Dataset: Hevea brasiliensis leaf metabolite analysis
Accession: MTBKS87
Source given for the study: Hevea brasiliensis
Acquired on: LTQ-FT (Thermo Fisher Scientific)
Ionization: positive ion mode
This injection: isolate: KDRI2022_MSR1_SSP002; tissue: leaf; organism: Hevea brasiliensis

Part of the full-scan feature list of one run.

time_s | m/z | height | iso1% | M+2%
889 | 514.175 | 4.5e4 | 46 | -
889 | 410.166 | 4.1e4 | - | -
892 | 270.093 | 7.2e4 | 11 | -
892 | 761.284 | 7.1e4 | 58 | -
892 | 311.122 | 5.5e4 | 11 | -
894 | 495.219 | 1.0e6 | 23 | 3
894 | 637.746 | 5.6e5 | 61 | -
894 | 517.201 | 5.3e5 | 27 | 2
894 | 761.299 | 4.9e5 | 53 | -
894 | 270.095 | 3.5e5 | 12 | -
894 | 512.246 | 2.5e5 | 18 | -
894 | 495.202 | 1.4e5 | 22 | -
894 | 884.853 | 1.2e5 | 72 | -
894 | 390.640 | 1.1e5 | 31 | -
894 | 637.718 | 9.5e4 | 63 | -
894 | 376.040 | 7.7e4 | - | -
894 | 761.260 | 6.2e4 | 62 | -
894 | 522.179 | 5.4e4 | 44 | -
894 | 629.757 | 4.6e4 | 84 | -
894 | 247.610 | 4.4e4 | 50 | -
894 | 506.204 | 4.0e4 | 49 | -
894 | 638.237 | 3.8e4 | 45 | -
894 | 645.732 | 3.8e4 | 66 | -
897 | 265.139 | 1.9e5 | 13 | -
897 | 270.090 | 8.4e4 | 10 | -
897 | 265.135 | 7.7e4 | 12 | -
897 | 265.137 | 5.5e4 | 16 | -
904 | 235.181 | 3.6e4 | 22 | -
906 | 305.121 | 1.2e5 | - | -
906 | 305.114 | 3.8e4 | 11 | -
907 | 376.038 | 1.3e5 | - | -
907 | 300.165 | 6.7e4 | 9 | -
912 | 235.180 | 5.9e4 | - | -
914 | 432.148 | 3.7e4 | 12 | -
941 | 399.126 | 2.1e5 | 14 | 2
941 | 394.171 | 1.4e5 | 11 | -
941 | 775.264 | 4.8e4 | 27 | -
941 | 399.116 | 4.2e4 | 12 | -
952 | 235.181 | 5.0e4 | - | -
955 | 235.181 | 6.4e4 | - | -
958 | 325.089 | 3.7e4 | 12 | -
961 | 308.001 | 3.9e4 | - | -
963 | 325.090 | 5.6e4 | 8 | -
970 | 377.141 | 1.5e5 | - | -
970 | 372.186 | 1.2e5 | - | -
979 | 377.142 | 5.0e5 | 17 | 2
979 | 731.295 | 4.9e5 | 31 | 9
979 | 372.187 | 4.5e5 | 17 | 1
979 | 726.340 | 2.4e5 | 31 | 6
979 | 731.260 | 1.2e5 | 25 | 5
979 | 377.132 | 1.1e5 | 14 | -
979 | 551.210 | 1.1e5 | 54 | -
979 | 372.177 | 9.9e4 | 14 | -
979 | 374.134 | 9.5e4 | - | -
979 | 731.282 | 7.9e4 | 28 | 10
979 | 728.287 | 5.7e4 | 84 | -
979 | 726.305 | 5.6e4 | 26 | -
979 | 783.291 | 4.9e4 | 39 | -
979 | 309.998 | 4.1e4 | - | -
980 | 520.239 | 1.9e5 | 30 | -
980 | 439.113 | 3.7e4 | - | -
992 | 452.176 | 6.7e4 | 19 | -
993 | 457.132 | 6.4e4 | 16 | -
996 | 452.176 | 4.4e4 | 28 | -
999 | 380.032 | 4.0e4 | - | -
1004 | 376.038 | 1.5e5 | 18 | -
1004 | 235.181 | 6.9e4 | - | -
1008 | 380.032 | 3.5e4 | - | -
1017 | 457.132 | 5.2e4 | 17 | -
1019 | 452.176 | 3.9e4 | 24 | -
1023 | 309.998 | 3.8e4 | - | -
1025 | 376.038 | 1.3e5 | 19 | -
1046 | 235.181 | 5.2e4 | - | -
1057 | 384.115 | 6.4e4 | 19 | -
1067 | 380.032 | 3.8e4 | - | -
1069 | 235.181 | 6.1e4 | - | -
1081 | 376.038 | 1.4e5 | 18 | -
1081 | 235.181 | 7.2e4 | 14 | -
1081 | 308.001 | 4.1e4 | - | -
1087 | 355.100 | 5.6e4 | 13 | -
1087 | 397.111 | 4.6e4 | - | -
1090 | 235.181 | 6.3e4 | 16 | -
1105 | 380.032 | 3.6e4 | 19 | 13
1106 | 319.136 | 1.6e5 | 13 | -
1106 | 319.130 | 3.5e4 | 12 | -
1108 | 314.181 | 5.9e4 | - | -
1108 | 235.181 | 5.5e4 | - | -
1112 | 319.137 | 7.6e4 | - | -
1124 | 376.038 | 1.6e5 | 18 | -
1125 | 235.181 | 5.2e4 | - | -
1125 | 380.032 | 4.0e4 | 19 | -
1139 | 235.181 | 7.2e4 | - | -
1139 | 309.998 | 4.1e4 | - | -
1147 | 235.181 | 7.3e4 | 16 | -
1153 | 235.181 | 5.5e4 | - | -
1157 | 380.032 | 3.8e4 | - | -
1176 | 235.181 | 8.5e4 | 2 | -
1177 | 376.038 | 1.6e5 | 18 | 86
1177 | 309.998 | 4.0e4 | 13 | 37
1177 | 235.177 | 3.8e4 | - | -
1177 | 376.029 | 3.5e4 | - | -
1182 | 571.164 | 3.8e4 | 28 | -
1185 | 235.181 | 6.1e4 | - | -
1194 | 380.032 | 4.3e4 | - | -
1195 | 491.116 | 5.0e4 | 24 | -
1195 | 486.161 | 4.9e4 | 21 | -
1203 | 376.040 | 1.1e5 | - | -
1204 | 284.111 | 4.4e4 | - | -
1206 | 235.181 | 7.0e4 | 17 | -
1210 | 376.039 | 1.4e5 | - | -
1210 | 380.032 | 4.3e4 | - | -
1210 | 308.001 | 3.7e4 | - | -
1221 | 235.181 | 7.0e4 | - | -
1227 | 386.202 | 6.1e4 | 10 | -
1227 | 391.158 | 6.0e4 | 18 | -
1230 | 383.131 | 5.4e4 | 13 | -
1231 | 235.181 | 8.7e4 | 15 | -
1231 | 380.032 | 4.4e4 | - | -
1231 | 309.998 | 4.2e4 | 13 | -
1238 | 235.181 | 7.6e4 | - | -
1243 | 380.032 | 4.1e4 | - | -
1243 | 309.999 | 3.6e4 | - | -
1253 | 205.097 | 7.0e4 | 8 | -
1255 | 595.250 | 6.3e4 | 33 | -
1255 | 413.142 | 5.0e4 | 16 | -
1257 | 205.097 | 9.6e4 | 12 | -
1259 | 235.181 | 4.9e4 | 17 | -
1280 | 380.032 | 4.1e4 | - | -
1282 | 235.181 | 6.5e4 | 17 | -
1289 | 308.001 | 4.7e4 | 13 | -
1289 | 380.032 | 4.0e4 | - | -
1290 | 235.181 | 8.7e4 | 18 | -
1292 | 391.158 | 9.3e4 | 16 | -
1292 | 386.202 | 8.7e4 | 16 | -
1296 | 235.181 | 9.5e4 | 16 | -
1298 | 376.038 | 1.6e5 | 19 | -
1298 | 308.001 | 4.2e4 | 11 | -
1302 | 309.998 | 4.1e4 | 12 | -
1307 | 235.181 | 6.3e4 | - | -
1311 | 380.032 | 4.4e4 | - | -
1317 | 579.150 | 2.9e5 | 28 | 6
1317 | 601.132 | 4.8e4 | 26 | 6
1317 | 579.128 | 3.8e4 | 27 | 6
1321 | 235.181 | 9.5e4 | - | -
1323 | 235.181 | 7.6e4 | - | -
1329 | 485.163 | 4.0e4 | 24 | -
1332 | 308.001 | 4.8e4 | 14 | -
1342 | 380.032 | 5.1e4 | 19 | -
1367 | 376.038 | 1.8e5 | 17 | -
1367 | 235.177 | 4.7e4 | - | -
1367 | 308.001 | 4.6e4 | 19 | 99
1373 | 380.032 | 4.0e4 | - | -
1380 | 773.214 | 8.0e4 | 51 | 12
1380 | 795.197 | 4.5e4 | 29 | -
1382 | 235.181 | 7.0e4 | 18 | -
1392 | 579.150 | 3.6e5 | 27 | 5
1392 | 579.128 | 5.3e4 | 24 | -
1400 | 235.181 | 7.7e4 | 17 | -
1401 | 339.107 | 6.8e4 | 25 | -
1401 | 463.158 | 4.6e4 | 17 | -
1401 | 344.134 | 4.6e4 | 20 | -
1401 | 349.090 | 4.2e4 | - | -
1401 | 308.001 | 3.5e4 | - | -
1404 | 395.131 | 6.3e4 | 16 | -
1407 | 439.158 | 1.7e5 | 17 | -
1407 | 434.202 | 6.9e4 | 12 | -
1407 | 493.168 | 3.7e4 | 13 | -
1412 | 380.032 | 4.3e4 | - | -
1419 | 376.038 | 1.8e5 | - | -
1419 | 235.181 | 8.3e4 | 18 | -
1419 | 867.215 | 7.0e4 | 50 | 14
1429 | 235.181 | 7.7e4 | - | -
1429 | 380.032 | 5.1e4 | 18 | -
1440 | 235.181 | 7.8e4 | - | -
1445 | 309.998 | 3.6e4 | - | -
1449 | 455.099 | 3.6e4 | 36 | -
1451 | 291.086 | 1.6e5 | 21 | -
1452 | 291.081 | 4.9e4 | 18 | -
1452 | 291.084 | 4.0e4 | - | -
1458 | 380.032 | 5.1e4 | 18 | 11
1459 | 376.038 | 1.9e5 | 18 | -
1459 | 235.181 | 9.3e4 | - | -
1459 | 409.111 | 4.7e4 | - | -
1465 | 380.032 | 4.4e4 | - | -
1472 | 509.174 | 7.8e4 | 15 | -
1472 | 504.219 | 4.4e4 | 25 | -
1474 | 487.193 | 5.4e4 | 22 | -
1477 | 757.219 | 7.4e4 | 28 | 8
1478 | 235.181 | 7.8e4 | - | -
1485 | 235.181 | 6.7e4 | - | -
1491 | 235.181 | 8.2e4 | 19 | -
1491 | 411.199 | 5.1e4 | 20 | -
1493 | 393.079 | 4.6e4 | 14 | -
1499 | 235.181 | 7.3e4 | - | -
1505 | 380.032 | 5.1e4 | 21 | 9
1505 | 309.998 | 4.6e4 | - | -
1506 | 377.042 | 3.5e4 | - | -
1517 | 380.032 | 4.9e4 | - | -
1517 | 308.001 | 4.2e4 | - | -
1522 | 235.181 | 9.2e4 | 14 | -
